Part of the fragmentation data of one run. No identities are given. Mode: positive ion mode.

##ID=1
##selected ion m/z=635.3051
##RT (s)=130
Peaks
peak_mz: 136.0758; height: 10
peak_mz: 147.0762; height: 11
peak_mz: 181.0966; height: 20
peak_mz: 215.1386; height: 20
peak_mz: 244.1287; height: 71
peak_mz: 244.1651; height: 24
peak_mz: 245.0955; height: 10
peak_mz: 245.1297; height: 14
peak_mz: 267.1163; height: 14
peak_mz: 328.1642; height: 21
peak_mz: 341.1802; height: 100
peak_mz: 342.1838; height: 21
peak_mz: 392.1621; height: 21
peak_mz: 571.3198; height: 11

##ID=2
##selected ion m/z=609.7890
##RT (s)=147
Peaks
peak_mz: 129.1032; height: 5
peak_mz: 167.0815; height: 6
peak_mz: 169.1328; height: 5
peak_mz: 195.0764; height: 5
peak_mz: 196.0605; height: 11
peak_mz: 213.0865; height: 7
peak_mz: 215.1395; height: 100
peak_mz: 216.1418; height: 13
peak_mz: 217.1338; height: 13
peak_mz: 226.1535; height: 5
peak_mz: 244.1655; height: 32
peak_mz: 245.1682; height: 5
peak_mz: 277.0847; height: 12
peak_mz: 488.2851; height: 10

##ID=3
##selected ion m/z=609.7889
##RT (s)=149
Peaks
peak_mz: 129.1022; height: 12
peak_mz: 147.1128; height: 11
peak_mz: 181.0970; height: 15
peak_mz: 183.1122; height: 14
peak_mz: 196.0607; height: 17
peak_mz: 213.0869; height: 13
peak_mz: 215.1394; height: 100
peak_mz: 216.1415; height: 11
peak_mz: 217.1332; height: 28
peak_mz: 229.1182; height: 17
peak_mz: 244.1279; height: 11
peak_mz: 244.1659; height: 48
peak_mz: 277.0850; height: 18
peak_mz: 488.2860; height: 17

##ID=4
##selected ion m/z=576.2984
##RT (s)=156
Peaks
peak_mz: 110.0714; height: 22
peak_mz: 120.0810; height: 41
peak_mz: 155.0925; height: 19
peak_mz: 217.1238; height: 81
peak_mz: 226.1190; height: 32
peak_mz: 235.1182; height: 37
peak_mz: 245.1286; height: 46
peak_mz: 266.1244; height: 37
peak_mz: 314.1710; height: 100
peak_mz: 315.1695; height: 20
peak_mz: 331.1606; height: 52
peak_mz: 363.1776; height: 33
peak_mz: 428.2134; height: 84
peak_mz: 429.2149; height: 21

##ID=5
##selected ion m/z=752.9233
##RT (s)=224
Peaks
peak_mz: 215.1397; height: 100
peak_mz: 216.1421; height: 13
peak_mz: 226.1196; height: 29
peak_mz: 229.1548; height: 32
peak_mz: 230.1137; height: 10
peak_mz: 316.1866; height: 13
peak_mz: 326.2079; height: 11
peak_mz: 340.1623; height: 41
peak_mz: 425.2506; height: 10
peak_mz: 453.2462; height: 28
peak_mz: 635.3521; height: 11
peak_mz: 638.3503; height: 17
peak_mz: 653.3625; height: 24
peak_mz: 654.3633; height: 11

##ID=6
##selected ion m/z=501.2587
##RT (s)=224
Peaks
peak_mz: 120.0813; height: 19
peak_mz: 133.0609; height: 19
peak_mz: 136.0764; height: 23
peak_mz: 155.0818; height: 50
peak_mz: 183.1497; height: 41
peak_mz: 213.0870; height: 35
peak_mz: 217.1336; height: 24
peak_mz: 230.1143; height: 100
peak_mz: 233.1283; height: 23
peak_mz: 245.1276; height: 23
peak_mz: 252.1346; height: 23
peak_mz: 261.1236; height: 21
peak_mz: 301.1907; height: 17
peak_mz: 337.2235; height: 33

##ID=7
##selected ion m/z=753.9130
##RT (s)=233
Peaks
peak_mz: 173.1298; height: 11
peak_mz: 183.1481; height: 15
peak_mz: 215.1388; height: 100
peak_mz: 216.1421; height: 17
peak_mz: 226.1178; height: 22
peak_mz: 229.1544; height: 24
peak_mz: 244.1294; height: 10
peak_mz: 316.1832; height: 14
peak_mz: 326.2072; height: 11
peak_mz: 340.1607; height: 28
peak_mz: 453.2430; height: 18
peak_mz: 538.2856; height: 11
peak_mz: 639.3326; height: 17
peak_mz: 653.3596; height: 18

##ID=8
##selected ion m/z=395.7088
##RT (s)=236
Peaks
peak_mz: 110.0711; height: 38
peak_mz: 116.0701; height: 17
peak_mz: 120.0800; height: 60
peak_mz: 127.0856; height: 19
peak_mz: 136.0757; height: 100
peak_mz: 155.0820; height: 45
peak_mz: 185.0703; height: 16
peak_mz: 217.1334; height: 79
peak_mz: 229.1535; height: 33
peak_mz: 233.1298; height: 46
peak_mz: 245.1284; height: 46
peak_mz: 252.1496; height: 20
peak_mz: 261.1238; height: 35
peak_mz: 302.1481; height: 15

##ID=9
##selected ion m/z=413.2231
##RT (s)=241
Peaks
peak_mz: 120.0810; height: 75
peak_mz: 130.0661; height: 46
peak_mz: 153.0667; height: 36
peak_mz: 169.0747; height: 43
peak_mz: 183.1497; height: 38
peak_mz: 217.1328; height: 49
peak_mz: 229.1544; height: 83
peak_mz: 237.1027; height: 100
peak_mz: 238.1050; height: 35
peak_mz: 266.1345; height: 49
peak_mz: 285.1545; height: 86
peak_mz: 308.1497; height: 48
peak_mz: 336.1436; height: 33
peak_mz: 353.1758; height: 40

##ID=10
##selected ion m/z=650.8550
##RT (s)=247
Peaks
peak_mz: 155.0821; height: 21
peak_mz: 173.1292; height: 32
peak_mz: 183.1500; height: 28
peak_mz: 201.1252; height: 43
peak_mz: 211.1457; height: 14
peak_mz: 213.0876; height: 18
peak_mz: 217.1350; height: 16
peak_mz: 229.1568; height: 19
peak_mz: 230.1150; height: 100
peak_mz: 231.1178; height: 16
peak_mz: 252.1351; height: 13
peak_mz: 300.1930; height: 25
peak_mz: 337.2253; height: 30
peak_mz: 365.2203; height: 21

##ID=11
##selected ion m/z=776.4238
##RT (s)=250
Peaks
peak_mz: 197.1285; height: 17
peak_mz: 230.1137; height: 26
peak_mz: 245.1135; height: 100
peak_mz: 246.1166; height: 11
peak_mz: 296.1960; height: 18
peak_mz: 331.1615; height: 17
peak_mz: 342.1814; height: 13
peak_mz: 395.2630; height: 11
peak_mz: 427.2672; height: 9
peak_mz: 455.2628; height: 11
peak_mz: 583.3232; height: 28
peak_mz: 707.4047; height: 10
peak_mz: 725.4174; height: 19
peak_mz: 726.4178; height: 11

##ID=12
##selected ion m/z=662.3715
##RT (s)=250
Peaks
peak_mz: 197.1284; height: 9
peak_mz: 199.1082; height: 7
peak_mz: 244.1287; height: 7
peak_mz: 245.1137; height: 100
peak_mz: 246.1161; height: 11
peak_mz: 296.1954; height: 6
peak_mz: 298.1767; height: 18
peak_mz: 342.1806; height: 13
peak_mz: 397.2435; height: 18
peak_mz: 427.2702; height: 6
peak_mz: 455.2642; height: 10
peak_mz: 496.3117; height: 17
peak_mz: 583.3234; height: 13
peak_mz: 584.3254; height: 8

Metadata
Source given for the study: environmental samples
Acquired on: maXis
Preparation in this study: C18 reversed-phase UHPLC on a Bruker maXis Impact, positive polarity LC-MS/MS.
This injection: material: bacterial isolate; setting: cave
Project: Cave Bacteria Metabolic Profiling
Repository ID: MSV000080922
